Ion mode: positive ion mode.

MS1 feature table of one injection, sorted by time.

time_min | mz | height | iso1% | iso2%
5.29 | 493.666 | 3.2e1 | - | -
5.29 | 731.249 | 2.5e1 | - | -
5.29 | 713.250 | 2.3e1 | - | -
5.29 | 589.089 | 2.1e1 | - | -
5.29 | 983.240 | 1.8e1 | - | -
5.30 | 830.188 | 5.3e1 | - | -
5.30 | 522.255 | 4.9e1 | - | -
5.30 | 1035.312 | 2.6e1 | - | -
5.31 | 525.134 | 4.7e1 | - | -
5.31 | 758.191 | 1.8e1 | - | -
5.31 | 332.089 | 1.6e1 | - | -
5.32 | 130.969 | 2.3e1 | - | -
5.34 | 845.214 | 5.3e1 | - | -
5.34 | 102.092 | 1.6e1 | - | -
5.34 | 112.020 | 1.5e1 | - | -
5.34 | 821.242 | 1.5e1 | - | -
5.35 | 149.136 | 4.1e1 | - | -
5.35 | 155.002 | 2.4e1 | - | -
5.35 | 133.105 | 1.3e1 | - | -
5.37 | 773.224 | 1.3e1 | - | -
5.39 | 867.277 | 2.9e1 | - | -
5.39 | 112.019 | 2.1e1 | - | -
5.40 | 449.116 | 3.1e1 | - | -
5.40 | 347.092 | 2.0e1 | - | -
5.40 | 801.223 | 1.8e1 | - | -
5.41 | 100.512 | 1.2e1 | - | -
5.42 | 684.215 | 2.6e1 | - | -
5.43 | 777.255 | 1.5e1 | - | -
5.43 | 465.246 | 1.4e1 | - | -
5.44 | 158.004 | 1.5e1 | - | -
5.45 | 437.163 | 2.0e1 | - | -
5.45 | 671.186 | 1.3e1 | - | -
5.45 | 685.188 | 2.3e1 | - | -
5.46 | 158.966 | 5.5e1 | - | -
5.47 | 392.257 | 4.7e1 | - | -
5.47 | 805.250 | 1.7e1 | - | -
5.48 | 175.154 | 5.8e1 | - | -
5.48 | 111.984 | 1.3e1 | - | -
5.50 | 401.175 | 1.7e1 | - | -
5.50 | 758.234 | 1.2e1 | - | -
5.50 | 824.210 | 1.1e1 | - | -
5.51 | 492.125 | 2.1e1 | - | -
5.51 | 787.222 | 1.5e1 | - | -
5.52 | 775.205 | 2.9e1 | - | -
5.52 | 1182.355 | 1.9e1 | - | -
5.53 | 771.221 | 6.4e1 | - | -
5.53 | 641.197 | 2.7e1 | - | -
5.53 | 177.059 | 2.1e1 | - | -
5.54 | 715.204 | 5.6e1 | - | -
5.54 | 514.157 | 3.2e1 | - | -
5.54 | 761.224 | 2.9e1 | - | -
5.54 | 1377.416 | 2.2e1 | - | -
5.55 | 836.270 | 3.6e1 | - | -
5.55 | 716.192 | 2.8e1 | - | -
5.55 | 102.095 | 2.2e1 | - | -
5.55 | 695.236 | 1.3e1 | - | -
5.56 | 592.218 | 5.2e1 | - | -
5.56 | 751.086 | 2.6e1 | - | -
5.56 | 741.242 | 1.7e1 | - | -
5.56 | 823.251 | 1.5e1 | - | -
5.57 | 111.023 | 3.9e1 | - | -
5.57 | 595.305 | 3.5e1 | - | -
5.57 | 271.196 | 2.4e1 | - | -
5.58 | 158.968 | 5.9e1 | - | -
5.58 | 271.202 | 3.2e1 | - | -
5.58 | 186.962 | 2.6e1 | - | -
5.58 | 155.113 | 1.5e1 | - | -
5.58 | 625.176 | 1.0e1 | - | -
5.59 | 497.210 | 4.5e1 | - | -
5.59 | 285.175 | 4.1e1 | - | -
5.61 | 402.175 | 1.6e1 | - | -
5.62 | 564.297 | 2.1e1 | - | -
5.62 | 201.019 | 2.0e1 | - | -
5.62 | 796.305 | 1.8e1 | - | -
5.62 | 792.283 | 1.3e1 | - | -
5.63 | 111.020 | 4.1e1 | - | -
5.63 | 743.255 | 2.9e1 | - | -
5.63 | 111.990 | 1.3e1 | - | -
5.64 | 519.258 | 3.1e1 | - | -
5.67 | 209.093 | 2.1e1 | - | -
5.67 | 815.230 | 1.5e1 | - | -
5.67 | 772.301 | 1.2e1 | - | -
5.67 | 769.206 | 5.1e1 | - | -
5.68 | 568.187 | 5.9e1 | - | -
5.68 | 405.133 | 5.0e1 | - | -
5.69 | 660.179 | 2.4e1 | - | -
5.70 | 741.209 | 5.1e1 | - | -
5.71 | 111.993 | 1.0e1 | - | -
5.72 | 769.223 | 4.7e1 | - | -
5.72 | 821.307 | 2.1e1 | - | -
5.72 | 765.235 | 1.5e1 | - | -
5.72 | 789.267 | 1.3e1 | - | -
5.72 | 457.209 | 2.0e1 | - | -
5.72 | 110.022 | 1.6e1 | - | -
5.72 | 185.988 | 1.5e1 | - | -
5.74 | 772.233 | 4.8e1 | - | -
5.75 | 519.242 | 3.0e1 | - | -
5.76 | 186.963 | 2.0e1 | - | -
5.77 | 128.957 | 3.3e1 | - | -
5.77 | 501.233 | 1.8e1 | - | -
5.77 | 467.059 | 1.2e1 | - | -
5.77 | 169.981 | 1.1e1 | - | -
5.78 | 201.012 | 1.5e1 | - | -
5.78 | 381.139 | 1.3e1 | - | -
5.80 | 102.099 | 2.5e1 | - | -
5.80 | 666.227 | 2.1e1 | - | -
5.81 | 155.004 | 2.7e1 | - | -
5.81 | 874.042 | 1.5e1 | - | -
5.82 | 719.216 | 3.7e1 | - | -
5.82 | 1125.149 | 3.0e1 | - | -
5.82 | 873.684 | 2.2e1 | - | -
5.82 | 493.140 | 2.1e1 | - | -
5.83 | 719.228 | 4.7e1 | - | -
5.83 | 219.104 | 3.9e1 | - | -
5.87 | 113.969 | 5.1e1 | - | -
5.87 | 111.023 | 3.9e1 | - | -
5.87 | 771.230 | 1.7e1 | - | -
5.88 | 775.224 | 5.1e1 | - | -
5.89 | 237.964 | 5.4e1 | - | -
5.89 | 121.033 | 4.5e1 | - | -
5.90 | 719.625 | 1.7e1 | - | -
5.90 | 110.022 | 1.2e1 | - | -
5.92 | 358.147 | 3.7e1 | - | -
5.92 | 201.011 | 1.8e1 | - | -
5.92 | 186.963 | 1.8e1 | - | -
5.93 | 527.166 | 4.6e1 | - | -
5.93 | 311.139 | 3.3e1 | - | -
5.93 | 323.136 | 2.1e1 | - | -
5.94 | 341.149 | 3.1e1 | - | -
5.94 | 112.019 | 2.9e1 | - | -
5.94 | 309.226 | 1.1e1 | - | -
5.95 | 687.211 | 4.5e1 | - | -
5.95 | 128.954 | 3.5e1 | - | -
5.96 | 158.009 | 1.2e1 | - | -
5.97 | 745.216 | 2.9e1 | - | -
5.99 | 1461.565 | 6.4e1 | - | -
5.99 | 193.125 | 3.7e1 | - | -
5.99 | 746.201 | 1.3e1 | - | -
6.00 | 282.068 | 3.2e1 | - | -
6.02 | 631.170 | 5.2e1 | - | -
6.02 | 111.988 | 1.5e1 | - | -
6.02 | 100.511 | 1.1e1 | - | -
6.03 | 469.122 | 5.8e1 | - | -
6.03 | 128.959 | 3.9e1 | - | -
6.05 | 599.130 | 3.9e1 | 23 | -
6.05 | 997.298 | 1.3e1 | - | -
6.07 | 761.198 | 4.7e1 | 39 | -
6.07 | 528.304 | 2.8e1 | - | -
6.07 | 828.306 | 1.9e1 | - | -
6.08 | 241.894 | 1.3e1 | - | -
6.09 | 331.092 | 5.7e1 | - | -
6.10 | 672.211 | 3.5e1 | - | -
6.10 | 155.005 | 2.9e1 | - | -
6.11 | 493.142 | 1.6e1 | - | -
6.11 | 325.109 | 1.4e1 | - | -
6.12 | 331.086 | 4.3e1 | - | -
6.12 | 509.149 | 1.8e1 | - | -
6.12 | 207.072 | 1.3e1 | - | -
6.12 | 759.209 | 1.2e1 | - | -
6.15 | 158.967 | 6.3e1 | - | -
6.15 | 211.136 | 4.3e1 | - | -
6.16 | 155.001 | 2.5e1 | - | -
6.19 | 110.021 | 1.7e1 | - | -
6.20 | 477.147 | 2.6e1 | - | -
6.20 | 115.969 | 1.3e1 | - | -
6.21 | 824.349 | 1.6e1 | - | -
6.22 | 111.986 | 1.5e1 | - | -
6.23 | 115.081 | 2.0e1 | - | -
6.23 | 673.255 | 1.1e1 | - | -
6.24 | 158.968 | 6.0e1 | - | -
6.26 | 269.184 | 1.7e1 | - | -
6.26 | 1310.258 | 1.2e1 | - | -
6.27 | 331.091 | 5.2e1 | 27 | -
6.27 | 287.064 | 1.7e1 | - | -
6.29 | 215.173 | 3.7e1 | - | -
6.29 | 128.956 | 3.2e1 | - | -
6.29 | 185.990 | 1.5e1 | - | -
6.29 | 329.071 | 1.2e1 | - | -
6.30 | 806.345 | 5.4e1 | - | -
6.30 | 180.156 | 1.7e1 | - | -
6.31 | 714.302 | 4.5e1 | - | -
6.32 | 896.257 | 1.1e1 | - | -
6.33 | 201.015 | 1.6e1 | - | -
6.33 | 139.993 | 1.0e1 | - | -
6.34 | 442.277 | 4.9e1 | - | -
6.34 | 112.022 | 2.4e1 | - | -
6.34 | 475.132 | 2.3e1 | - | -
6.34 | 449.229 | 1.4e1 | - | -
6.35 | 478.154 | 4.5e1 | - | -
6.35 | 155.004 | 3.1e1 | - | -
6.38 | 874.197 | 6.1e1 | - | -
6.38 | 824.308 | 5.6e1 | - | -
6.38 | 817.215 | 5.5e1 | - | -
6.38 | 858.285 | 3.2e1 | - | -
6.38 | 102.095 | 2.9e1 | - | -
6.38 | 811.285 | 2.7e1 | - | -
6.38 | 866.311 | 2.1e1 | - | -
6.38 | 409.098 | 1.4e1 | - | -
6.38 | 605.290 | 1.4e1 | - | -
6.38 | 810.299 | 6.1e1 | - | -
6.38 | 556.167 | 5.4e1 | - | -
6.38 | 806.218 | 4.3e1 | 86 | -
6.38 | 417.083 | 2.1e1 | - | -
6.38 | 819.200 | 1.3e1 | - | -
6.38 | 522.276 | 1.2e1 | - | -
6.38 | 100.510 | 1.1e1 | - | -
6.39 | 177.061 | 3.6e1 | - | -
6.40 | 281.233 | 6.1e1 | - | -
6.40 | 130.972 | 3.5e1 | - | -
6.40 | 560.169 | 1.6e1 | - | -
6.42 | 128.959 | 3.7e1 | - | -
6.42 | 169.983 | 1.5e1 | - | -
6.43 | 149.136 | 2.0e1 | - | -
6.43 | 809.250 | 1.5e1 | - | -
6.43 | 177.133 | 1.3e1 | - | -
6.45 | 730.222 | 3.6e1 | - | -
6.45 | 182.992 | 2.1e1 | - | -
6.45 | 110.025 | 1.6e1 | - | -
6.46 | 405.127 | 3.5e1 | - | -
6.46 | 166.094 | 2.6e1 | - | -
6.46 | 112.019 | 2.3e1 | - | -
6.48 | 894.164 | 1.3e1 | - | -
6.49 | 847.256 | 1.4e1 | - | -
6.49 | 111.986 | 1.3e1 | - | -
6.49 | 115.976 | 1.2e1 | - | -
6.51 | 113.969 | 5.7e1 | - | -
6.51 | 184.985 | 1.3e1 | - | -
6.52 | 182.988 | 2.1e1 | - | -
6.53 | 112.020 | 3.0e1 | - | -
6.53 | 779.245 | 1.7e1 | - | -
6.55 | 130.971 | 3.5e1 | - | -
6.56 | 186.961 | 2.4e1 | - | -
6.59 | 729.367 | 3.4e1 | - | -
6.59 | 155.005 | 2.7e1 | - | -
6.59 | 568.340 | 2.3e1 | - | -
6.59 | 769.356 | 1.2e1 | - | -
6.60 | 567.326 | 5.0e1 | - | -
6.60 | 271.212 | 4.5e1 | - | -
6.60 | 765.420 | 2.0e1 | - | -
6.62 | 115.967 | 1.5e1 | - | -
6.65 | 301.258 | 2.2e1 | - | -
6.68 | 111.986 | 1.5e1 | - | -
6.68 | 515.331 | 1.4e1 | - | -
6.69 | 317.252 | 3.7e1 | 35 | -
6.70 | 100.514 | 1.2e1 | - | -
6.71 | 241.898 | 1.2e1 | - | -
6.72 | 149.957 | 1.1e1 | - | -
6.74 | 557.174 | 3.0e1 | - | -
6.74 | 785.444 | 1.2e1 | - | -
6.75 | 839.269 | 1.9e1 | - | -
6.76 | 155.007 | 2.5e1 | - | -
6.76 | 110.022 | 2.1e1 | - | -
6.76 | 169.988 | 1.3e1 | - | -
6.77 | 128.957 | 4.2e1 | - | -
6.78 | 838.293 | 1.4e1 | - | -
6.82 | 130.972 | 3.7e1 | - | -
6.83 | 111.990 | 1.9e1 | - | -
6.83 | 139.991 | 1.7e1 | - | -
6.83 | 169.983 | 1.4e1 | - | -
6.86 | 182.988 | 2.6e1 | - | -
6.87 | 201.018 | 2.6e1 | - | -
6.88 | 111.526 | 1.1e1 | - | -
6.90 | 519.248 | 1.2e1 | - | -
6.93 | 128.956 | 3.6e1 | - | -
6.94 | 112.020 | 3.0e1 | - | -
6.94 | 110.022 | 2.2e1 | - | -
6.95 | 115.967 | 1.3e1 | - | -
6.96 | 652.235 | 1.4e1 | - | -
6.96 | 791.210 | 1.1e1 | - | -
6.98 | 557.171 | 5.4e1 | - | -
6.98 | 631.157 | 2.7e1 | - | -
6.98 | 169.982 | 1.4e1 | - | -
6.99 | 182.991 | 2.4e1 | - | -
6.99 | 479.132 | 1.2e1 | - | -
7.00 | 497.154 | 6.4e1 | 33 | -
7.00 | 143.968 | 1.3e1 | - | -
7.01 | 112.963 | 1.5e1 | - | -
7.02 | 113.968 | 5.5e1 | - | -
7.02 | 130.973 | 3.8e1 | - | -
7.03 | 158.008 | 1.7e1 | - | -
7.04 | 102.093 | 1.9e1 | - | -
7.04 | 839.253 | 2.1e1 | - | -
7.05 | 601.328 | 4.3e1 | - | -
7.05 | 155.003 | 3.1e1 | - | -
7.05 | 100.512 | 1.5e1 | - | -
7.06 | 201.018 | 2.1e1 | - | -
7.09 | 186.968 | 2.6e1 | - | -
7.10 | 182.994 | 1.7e1 | - | -
7.11 | 908.301 | 1.1e1 | - | -
7.12 | 374.297 | 5.8e1 | - | -
7.12 | 681.429 | 4.1e1 | 52 | -
7.12 | 764.285 | 1.1e1 | - | -
7.13 | 360.286 | 6.1e1 | - | -
7.13 | 235.180 | 5.8e1 | - | -
7.13 | 213.155 | 5.4e1 | - | -
7.13 | 487.349 | 5.3e1 | - | -
7.13 | 708.388 | 5.1e1 | - | -
7.13 | 384.166 | 2.8e1 | - | -
7.13 | 424.165 | 2.2e1 | - | -
7.13 | 719.380 | 2.2e1 | - | -
7.13 | 475.350 | 1.6e1 | - | -
7.14 | 346.263 | 6.2e1 | - | -
7.14 | 177.132 | 4.9e1 | - | -
7.14 | 159.123 | 4.5e1 | - | -
7.14 | 603.440 | 4.3e1 | - | -
7.14 | 585.430 | 4.2e1 | - | -
7.14 | 706.390 | 1.5e1 | - | -
7.14 | 328.254 | 1.5e1 | - | -
7.14 | 362.146 | 1.1e1 | - | -
7.15 | 125.101 | 1.4e1 | - | -
7.15 | 185.986 | 1.2e1 | - | -
7.17 | 297.225 | 2.0e1 | - | -
7.18 | 497.154 | 5.7e1 | - | -
7.18 | 360.279 | 4.8e1 | - | -
7.18 | 267.076 | 3.0e1 | - | -
7.18 | 171.104 | 1.6e1 | - | -
7.20 | 257.197 | 3.8e1 | - | -
7.20 | 196.146 | 2.1e1 | - | -
7.21 | 133.105 | 2.0e1 | - | -
7.22 | 211.138 | 1.6e1 | - | -
7.23 | 182.989 | 1.7e1 | - | -
7.25 | 113.969 | 5.3e1 | - | -
7.25 | 549.152 | 1.4e1 | - | -
7.26 | 102.096 | 1.9e1 | - | -
7.26 | 185.989 | 1.2e1 | - | -
7.26 | 128.959 | 3.4e1 | - | -
7.26 | 155.005 | 2.9e1 | - | -
7.29 | 115.966 | 1.2e1 | - | -
7.30 | 130.970 | 3.4e1 | - | -
7.31 | 201.018 | 1.9e1 | - | -
7.32 | 155.002 | 3.0e1 | - | -
7.32 | 159.971 | 1.1e1 | - | -
7.33 | 169.981 | 1.4e1 | - | -
7.34 | 201.015 | 2.3e1 | - | -
7.35 | 100.511 | 1.7e1 | - | -
7.36 | 112.021 | 3.2e1 | - | -
7.37 | 396.234 | 2.4e1 | - | -
7.37 | 128.956 | 4.5e1 | - | -
7.37 | 231.055 | 1.9e1 | - | -
7.38 | 473.147 | 2.3e1 | - | -
7.39 | 432.107 | 1.5e1 | - | -
7.42 | 112.017 | 2.9e1 | - | -
7.42 | 599.176 | 1.9e1 | - | -
7.44 | 269.181 | 1.7e1 | - | -
7.45 | 111.984 | 1.4e1 | - | -
7.46 | 155.007 | 3.3e1 | - | -
7.46 | 185.984 | 1.5e1 | - | -
7.47 | 115.968 | 1.2e1 | - | -
7.48 | 110.023 | 2.2e1 | - | -
7.48 | 324.093 | 2.2e1 | - | -
7.48 | 283.072 | 4.2e1 | - | -
7.48 | 110.020 | 2.0e1 | - | -
7.49 | 155.003 | 2.6e1 | - | -
7.50 | 130.973 | 3.8e1 | - | -
7.50 | 211.141 | 3.1e1 | - | -
7.51 | 115.972 | 1.3e1 | - | -
7.52 | 557.164 | 1.5e1 | - | -
7.52 | 193.132 | 1.1e1 | - | -
7.53 | 313.251 | 3.2e1 | - | -
7.53 | 386.174 | 2.5e1 | - | -
7.53 | 388.173 | 1.4e1 | - | -
7.54 | 713.417 | 5.3e1 | - | -
7.54 | 699.434 | 3.2e1 | 38 | -
7.54 | 661.488 | 2.3e1 | - | -
7.54 | 1101.556 | 1.5e1 | - | -
7.54 | 550.319 | 1.3e1 | - | -
7.55 | 685.459 | 6.0e1 | - | -
7.55 | 369.206 | 5.7e1 | - | -
7.55 | 489.368 | 5.3e1 | - | -
7.55 | 133.108 | 5.1e1 | - | -
7.55 | 376.313 | 4.5e1 | - | -
7.55 | 1097.563 | 3.7e1 | - | -
7.55 | 301.260 | 3.5e1 | - | -
7.55 | 367.165 | 3.5e1 | - | -
7.55 | 167.148 | 3.4e1 | - | -
7.55 | 1044.635 | 3.1e1 | - | -
7.55 | 171.105 | 3.0e1 | - | -
7.55 | 614.320 | 1.7e1 | - | -
7.55 | 711.407 | 1.2e1 | - | -
7.55 | 279.234 | 1.1e1 | - | -
7.56 | 625.479 | 5.2e1 | 29 | -
7.56 | 135.123 | 4.7e1 | - | -
7.56 | 607.464 | 3.7e1 | - | -
7.56 | 259.212 | 2.9e1 | - | -
7.56 | 725.428 | 1.3e1 | - | -
7.57 | 721.404 | 3.3e1 | 52 | -
7.57 | 257.231 | 2.2e1 | - | -
7.57 | 482.313 | 1.5e1 | - | -
7.59 | 481.324 | 4.1e1 | - | -
7.59 | 111.991 | 1.2e1 | - | -
7.59 | 123.123 | 1.1e1 | - | -
7.60 | 158.969 | 4.5e1 | - | -
7.60 | 102.093 | 1.7e1 | - | -
7.61 | 155.002 | 2.6e1 | - | -
7.64 | 602.330 | 3.7e1 | - | -
7.64 | 167.152 | 3.7e1 | - | -
7.64 | 105.074 | 3.2e1 | - | -
7.64 | 1100.549 | 1.7e1 | - | -
7.64 | 147.120 | 1.6e1 | - | -
7.64 | 151.151 | 1.3e1 | - | -
